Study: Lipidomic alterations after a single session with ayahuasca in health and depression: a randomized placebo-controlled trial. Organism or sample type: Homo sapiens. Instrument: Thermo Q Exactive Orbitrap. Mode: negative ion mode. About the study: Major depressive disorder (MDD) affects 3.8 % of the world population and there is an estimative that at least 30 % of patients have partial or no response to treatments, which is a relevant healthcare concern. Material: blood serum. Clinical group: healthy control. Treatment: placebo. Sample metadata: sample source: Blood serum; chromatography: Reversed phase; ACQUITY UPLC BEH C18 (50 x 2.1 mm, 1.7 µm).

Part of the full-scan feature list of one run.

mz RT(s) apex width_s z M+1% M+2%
554.3463 422 4.5e6 11 1 33 8
417.3223 425 2.5e6 7 1 23 5
169.9288 428 1.1e6 151 - - -
580.3622 435 5.1e5 11 1 38 -
442.2656 447 1.7e6 7 - - -
519.2791 447 1.2e6 7 1 30 8
444.2622 447 5.6e5 8 - - -
540.3213 447 5.2e5 7 - - -
417.3223 448 5.7e7 7 1 25 4
393.2779 448 5.6e6 7 1 22 32
403.3065 448 1.4e6 8 1 25 -
547.2614 480 7.9e5 48 - - -
519.2400 487 1.3e6 86 - - -
311.2956 487 5.0e5 13 1 26 -
546.2591 488 2.1e6 58 - - -
471.2817 488 6.4e5 29 - - -
775.6128 488 5.0e5 3 - - -
124.9914 488 1.4e6 33 - - -
761.5813 491 9.4e5 30 - - -
124.9914 494 1.6e6 13 - - -
844.6084 494 9.0e5 54 - - -
279.2330 497 5.9e5 56 - - -
468.2818 498 3.8e7 85 1 28 -
490.2510 498 6.0e5 56 - - -
489.2474 500 1.7e6 81 - - -
521.2374 502 5.5e5 84 - - -
470.2795 507 2.3e6 85 - - -
479.2244 507 7.0e5 4 1 29 39
506.2434 507 5.5e5 7 1 23 -
443.2472 508 2.5e6 6 1 40 11
491.2437 508 7.1e5 82 - - -
845.6117 509 4.9e5 42 - - -
459.3281 510 6.2e5 29 - - -
469.3112 516 6.3e5 57 - - -
390.3126 517 2.4e6 54 - - -
389.3094 519 1.1e7 60 - - -
689.5582 519 2.1e6 30 1 48 -
445.3536 519 1.8e6 5 1 29 -
683.5943 519 1.3e6 22 1 44 -
775.6135 519 1.3e6 3 1 58 29
853.5900 519 9.8e5 15 - - -
547.3132 519 9.2e5 55 - - -
778.5868 519 7.7e5 4 - - -
662.5285 519 5.6e5 36 1 38 -
686.5687 519 5.3e5 23 - - -
467.3063 523 1.8e7 66 - - -
661.5258 523 1.3e6 28 - - -
544.2865 523 1.1e6 61 - - -
483.2638 523 1.0e6 52 1 37 -
543.2296 523 7.1e5 41 - - -
443.2599 524 9.6e6 75 - - -
519.2791 524 4.1e6 73 1 32 -
124.9914 524 1.9e6 107 - - -
396.3480 524 1.3e6 5 1 38 -
465.3076 524 2.7e8 72 - - -
441.2632 524 2.7e7 75 - - -
451.2922 524 1.6e7 69 - - -
405.2862 524 7.8e6 68 - - -
619.3004 524 2.0e6 69 1 45 -
539.3252 524 7.6e5 57 - - -
372.3040 524 6.6e5 4 - - -
453.2974 524 5.9e5 9 - - -
466.3096 527 9.4e7 72 - - -
442.2656 527 7.7e6 74 - - -
468.3082 527 4.8e6 68 - - -
444.2628 527 2.7e6 71 1 10 -
407.2829 527 5.7e5 12 1 31 -
885.5507 527 3.3e6 6 1 51 14
543.2849 527 2.5e6 60 - - -
406.2892 527 2.0e6 63 - - -
465.2731 527 1.8e6 66 1 34 -
465.0359 527 5.0e5 8 - - -
493.3387 528 4.9e6 117 - - -
601.3088 528 8.3e5 96 - - -
465.5697 528 5.0e5 8 1 34 -
517.2662 529 5.5e5 5 1 26 -
861.5506 530 1.0e6 4 1 40 -
365.2663 532 6.6e5 51 - - -
452.2951 534 4.5e6 70 - - -
112.9857 534 2.2e6 68 - - -
465.3518 537 7.5e5 68 - - -
603.2512 537 8.5e5 46 1 40 -
507.4780 540 5.0e5 36 - - -
616.3261 542 4.8e6 97 - - -
564.3442 542 1.4e6 5 1 31 -
466.2820 542 5.1e5 43 - - -
697.3272 542 5.1e5 42 1 51 -
555.3030 543 2.4e6 95 - - -
617.3232 546 2.2e6 94 - - -
509.3590 546 6.0e5 37 - - -
453.2885 547 1.2e6 66 - - -
466.3444 547 5.7e5 66 - - -
465.3354 548 1.1e6 59 1 34 -
615.2726 548 5.7e5 41 - - -
557.3004 548 5.6e5 54 - - -
556.3044 549 1.1e6 92 - - -
615.3242 550 1.2e7 98 - - -
591.2799 550 7.0e6 56 1 39 44
618.2990 550 5.1e6 93 - - -
669.2961 550 2.1e6 11 1 48 25
